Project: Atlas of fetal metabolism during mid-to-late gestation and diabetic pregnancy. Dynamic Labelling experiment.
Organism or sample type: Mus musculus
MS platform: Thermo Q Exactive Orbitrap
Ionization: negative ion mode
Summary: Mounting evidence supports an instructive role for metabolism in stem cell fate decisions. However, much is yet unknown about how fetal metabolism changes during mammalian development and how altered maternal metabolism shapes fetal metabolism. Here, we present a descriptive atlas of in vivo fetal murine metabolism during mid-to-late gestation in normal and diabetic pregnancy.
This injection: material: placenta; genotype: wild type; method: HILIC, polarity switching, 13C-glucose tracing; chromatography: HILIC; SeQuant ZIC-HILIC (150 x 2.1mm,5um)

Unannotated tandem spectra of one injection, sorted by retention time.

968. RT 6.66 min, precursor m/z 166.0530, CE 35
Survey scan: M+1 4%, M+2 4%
mz_array: [79.956,80.964,166.053]
intensity_array: [366,27,999]

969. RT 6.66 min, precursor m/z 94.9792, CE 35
mz_array: [76.969,94.979]
intensity_array: [999,542]

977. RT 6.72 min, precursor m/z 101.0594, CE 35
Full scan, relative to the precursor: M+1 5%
mz_array: [59.012,66.474,73.028,74.282,76.328,80.358,82.277]
intensity_array: [999,350,539,388,387,407,469]

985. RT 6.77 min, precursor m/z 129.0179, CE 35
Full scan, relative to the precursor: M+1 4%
mz_array: [69.053,69.932,85.028,87.044,96.988]
intensity_array: [334,193,447,999,204]

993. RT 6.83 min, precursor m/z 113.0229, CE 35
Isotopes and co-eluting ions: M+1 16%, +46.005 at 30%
mz_array: [59.012,71.012,71.049,86.031,87.007,87.035]
intensity_array: [158,999,616,275,632,288]

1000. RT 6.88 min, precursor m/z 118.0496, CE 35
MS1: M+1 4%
mz_array: [72.008,74.023,89.042,118.050]
intensity_array: [999,984,42,448]

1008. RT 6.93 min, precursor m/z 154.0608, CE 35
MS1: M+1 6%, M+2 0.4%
mz_array: [72.008,80.037,81.044,93.044,108.055,109.039,110.071,136.050,137.034,154.061]
intensity_array: [59,36,48,367,61,41,135,55,354,999]

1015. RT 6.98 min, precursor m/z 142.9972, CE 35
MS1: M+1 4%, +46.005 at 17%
mz_array: [71.012,83.012,83.049,87.007,99.007,101.059,115.002,118.039,127.049]
intensity_array: [999,58,99,263,69,117,631,43,52]

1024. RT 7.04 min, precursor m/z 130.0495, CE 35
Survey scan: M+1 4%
mz_array: [67.029,74.023,88.039,91.029]
intensity_array: [384,469,647,999]

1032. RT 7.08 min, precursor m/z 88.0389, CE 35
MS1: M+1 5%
mz_array: [88.039]
intensity_array: [999]

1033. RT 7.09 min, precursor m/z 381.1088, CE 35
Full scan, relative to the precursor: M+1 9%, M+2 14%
mz_array: [79.956,124.006]
intensity_array: [43,999]

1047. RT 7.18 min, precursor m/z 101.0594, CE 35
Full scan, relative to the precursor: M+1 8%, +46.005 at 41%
mz_array: [58.147,59.012,63.420,73.028,93.026]
intensity_array: [811,997,848,999,953]

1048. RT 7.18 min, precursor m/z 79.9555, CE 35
mz_array: [79.956]
intensity_array: [999]

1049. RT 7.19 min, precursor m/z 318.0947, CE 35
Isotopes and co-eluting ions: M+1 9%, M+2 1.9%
mz_array: [60.992,78.958,96.968,125.000,152.995,171.005,181.026,182.058,197.021,226.048]
intensity_array: [248,515,93,402,258,999,68,121,289,119]

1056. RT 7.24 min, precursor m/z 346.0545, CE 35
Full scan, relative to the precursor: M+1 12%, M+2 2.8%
mz_array: [78.958,96.968,134.046,150.979,346.056]
intensity_array: [999,356,149,46,48]

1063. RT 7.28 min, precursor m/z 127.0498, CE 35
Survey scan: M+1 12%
mz_array: [57.033,58.993,67.017,68.994,71.012,83.012,84.035,85.028,111.007,111.045]
intensity_array: [378,999,949,773,181,193,89,265,162,96]

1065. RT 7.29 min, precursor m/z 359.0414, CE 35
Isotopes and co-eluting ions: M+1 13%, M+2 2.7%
mz_array: [83.012,85.028,95.012,111.007,113.023,115.002,139.002,157.013,175.023,201.020]
intensity_array: [157,61,214,68,61,94,285,88,151,999]

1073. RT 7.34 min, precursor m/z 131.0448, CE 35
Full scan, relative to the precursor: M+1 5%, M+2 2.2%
mz_array: [64.083,71.012,115.002,116.024,128.169]
intensity_array: [632,577,999,856,545]

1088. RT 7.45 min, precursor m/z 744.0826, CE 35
mz_array: [65.985,104.024,182.033,360.978]
intensity_array: [822,936,999,984]

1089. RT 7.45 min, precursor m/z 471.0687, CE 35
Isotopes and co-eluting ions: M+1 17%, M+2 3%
mz_array: [78.958,87.007,96.968,116.034,124.006,134.046,150.979,211.000,346.055]
intensity_array: [999,64,390,107,158,89,50,81,477]

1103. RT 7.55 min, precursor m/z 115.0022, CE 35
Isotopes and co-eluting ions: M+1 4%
mz_array: [59.012,71.012,87.007]
intensity_array: [41,50,999]

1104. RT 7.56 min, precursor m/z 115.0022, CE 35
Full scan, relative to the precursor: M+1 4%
mz_array: [59.012,71.004,71.012,73.028,99.007,99.925]
intensity_array: [133,92,408,999,98,142]

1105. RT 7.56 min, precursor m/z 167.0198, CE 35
mz_array: [68.994,79.956,80.964,100.039,127.050,128.034,136.006,137.010,150.016,167.020]
intensity_array: [258,999,705,42,134,62,118,187,290,800]

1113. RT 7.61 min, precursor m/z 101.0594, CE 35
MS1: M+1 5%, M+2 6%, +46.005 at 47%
mz_array: [51.646,51.712,56.468,56.639,59.012,73.028,75.642,86.229]
intensity_array: [420,445,404,404,860,999,567,425]

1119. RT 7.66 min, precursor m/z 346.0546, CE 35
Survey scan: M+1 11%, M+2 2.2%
mz_array: [78.958,96.968,134.046,150.979,346.055]
intensity_array: [999,345,146,46,43]

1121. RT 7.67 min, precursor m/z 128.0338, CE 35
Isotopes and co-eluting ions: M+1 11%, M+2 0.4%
mz_array: [79.956,82.029,100.987,128.034]
intensity_array: [16,30,17,999]

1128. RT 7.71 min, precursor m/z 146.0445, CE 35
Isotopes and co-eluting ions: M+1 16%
mz_array: [102.055,128.034,146.044]
intensity_array: [999,486,410]

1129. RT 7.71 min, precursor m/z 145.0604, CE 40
mz_array: [59.012,102.055,103.058,129.037]
intensity_array: [41,150,999,488]

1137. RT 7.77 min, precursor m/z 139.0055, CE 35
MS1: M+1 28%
mz_array: [73.028,78.958,79.956,112.050]
intensity_array: [582,999,60,54]

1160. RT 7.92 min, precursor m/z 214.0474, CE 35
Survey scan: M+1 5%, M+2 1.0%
mz_array: [78.958,140.010,152.994,214.047]
intensity_array: [693,999,234,416]

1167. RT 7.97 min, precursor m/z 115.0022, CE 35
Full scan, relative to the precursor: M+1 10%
mz_array: [71.012,71.049,72.016,87.008,115.002]
intensity_array: [999,54,172,82,142]

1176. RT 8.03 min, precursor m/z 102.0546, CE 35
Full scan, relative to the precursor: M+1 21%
mz_array: [51.698,51.826,57.668,65.205,72.008,74.023,82.668,89.382]
intensity_array: [93,86,94,107,999,743,127,133]

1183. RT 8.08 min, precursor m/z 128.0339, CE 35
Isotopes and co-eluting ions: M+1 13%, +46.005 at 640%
mz_array: [82.029,84.044,128.034]
intensity_array: [26,7,999]

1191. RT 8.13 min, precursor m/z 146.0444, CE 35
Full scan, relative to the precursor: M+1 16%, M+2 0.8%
mz_array: [102.055,128.034,146.044]
intensity_array: [999,498,409]

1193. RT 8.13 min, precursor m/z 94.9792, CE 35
mz_array: [76.969,94.979]
intensity_array: [999,490]

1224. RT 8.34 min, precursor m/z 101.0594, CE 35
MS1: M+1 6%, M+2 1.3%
mz_array: [50.542,53.556,59.012,78.423,83.598]
intensity_array: [393,399,999,452,453]

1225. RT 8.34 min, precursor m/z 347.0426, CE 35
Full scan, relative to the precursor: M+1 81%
mz_array: [59.800,61.630,67.831,72.971,78.958,86.041,91.187,131.381]
intensity_array: [332,366,337,321,999,332,513,355]

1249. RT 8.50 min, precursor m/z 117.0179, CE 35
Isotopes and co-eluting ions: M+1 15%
mz_array: [73.028,99.007,117.018]
intensity_array: [999,100,271]

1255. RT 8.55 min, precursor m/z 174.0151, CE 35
mz_array: [78.958,87.007,113.023,115.002,156.943]
intensity_array: [999,330,46,58,40]

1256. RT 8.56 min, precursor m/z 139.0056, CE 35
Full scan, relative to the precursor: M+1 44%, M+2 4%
mz_array: [73.028,78.958]
intensity_array: [67,999]

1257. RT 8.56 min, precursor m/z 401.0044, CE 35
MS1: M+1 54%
mz_array: [59.688,78.958,82.263,89.264,91.184,96.969,104.021,117.239,135.189,174.430]
intensity_array: [147,999,152,148,362,541,157,187,168,162]

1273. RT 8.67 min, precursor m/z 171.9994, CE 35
mz_array: [78.958,98.954,111.007,154.946,154.958]
intensity_array: [49,55,113,999,219]

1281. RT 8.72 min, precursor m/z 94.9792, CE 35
mz_array: [76.969,94.979]
intensity_array: [999,524]

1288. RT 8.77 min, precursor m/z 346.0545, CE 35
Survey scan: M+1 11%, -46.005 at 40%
mz_array: [78.958,96.968,134.046,150.979,346.052]
intensity_array: [999,297,126,57,49]

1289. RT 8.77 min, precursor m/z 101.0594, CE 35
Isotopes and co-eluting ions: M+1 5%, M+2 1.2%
mz_array: [57.033,59.012,77.661,78.580,85.768]
intensity_array: [306,999,209,174,175]

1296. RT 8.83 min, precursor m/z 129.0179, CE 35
mz_array: [57.033,58.992,67.017,68.994,71.012,85.028,99.007,101.023,111.008,129.018]
intensity_array: [104,999,259,777,53,528,52,96,75,294]

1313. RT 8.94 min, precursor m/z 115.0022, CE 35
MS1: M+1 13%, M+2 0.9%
mz_array: [71.012,71.049,115.002]
intensity_array: [999,48,124]

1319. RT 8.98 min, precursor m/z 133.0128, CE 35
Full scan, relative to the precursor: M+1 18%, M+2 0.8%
mz_array: [71.012,72.992,89.023,115.002,133.013]
intensity_array: [411,97,72,999,415]

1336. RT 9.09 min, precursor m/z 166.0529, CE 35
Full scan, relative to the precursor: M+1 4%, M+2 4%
mz_array: [79.956,80.964,166.053]
intensity_array: [341,31,999]

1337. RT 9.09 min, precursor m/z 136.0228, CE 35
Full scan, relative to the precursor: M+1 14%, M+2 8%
mz_array: [73.019,73.995,74.023,74.999,91.030,118.012,136.023]
intensity_array: [275,60,177,53,43,999,428]

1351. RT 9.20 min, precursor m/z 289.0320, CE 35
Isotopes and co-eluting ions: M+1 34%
mz_array: [78.958,96.968,138.979]
intensity_array: [188,999,42]

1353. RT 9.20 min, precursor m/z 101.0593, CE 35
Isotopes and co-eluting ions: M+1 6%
mz_array: [58.479,59.013,60.835,64.223,79.871]
intensity_array: [729,999,649,632,749]

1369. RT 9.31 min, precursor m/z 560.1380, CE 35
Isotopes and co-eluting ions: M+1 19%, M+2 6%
mz_array: [96.008,96.959,113.034,179.044,196.071,197.055,214.082,225.007,285.028,345.049]
intensity_array: [195,152,999,222,922,133,799,497,135,312]

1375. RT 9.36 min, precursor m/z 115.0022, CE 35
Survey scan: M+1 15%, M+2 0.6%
mz_array: [71.012,71.049,115.002]
intensity_array: [999,68,99]

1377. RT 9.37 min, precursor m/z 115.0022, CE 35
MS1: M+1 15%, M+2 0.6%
mz_array: [59.012,60.992,72.016,72.992,73.019,73.028,94.981,99.924]
intensity_array: [235,125,241,123,416,999,97,190]

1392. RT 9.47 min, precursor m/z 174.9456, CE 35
mz_array: [78.958,158.924]
intensity_array: [999,247]

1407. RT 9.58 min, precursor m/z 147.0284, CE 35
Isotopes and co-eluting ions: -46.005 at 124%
mz_array: [52.919,62.904,78.976,85.028,87.007,88.991,105.863,129.017,147.028]
intensity_array: [338,379,319,497,771,425,346,866,999]

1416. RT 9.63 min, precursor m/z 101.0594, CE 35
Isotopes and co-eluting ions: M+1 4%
mz_array: [51.732,51.905,59.012,63.695,68.347,71.338,84.542]
intensity_array: [657,603,999,636,778,773,776]

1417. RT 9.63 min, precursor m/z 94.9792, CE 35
mz_array: [76.969,94.979]
intensity_array: [999,580]

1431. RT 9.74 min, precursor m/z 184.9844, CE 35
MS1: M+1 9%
mz_array: [78.958,96.968,184.984]
intensity_array: [999,468,67]
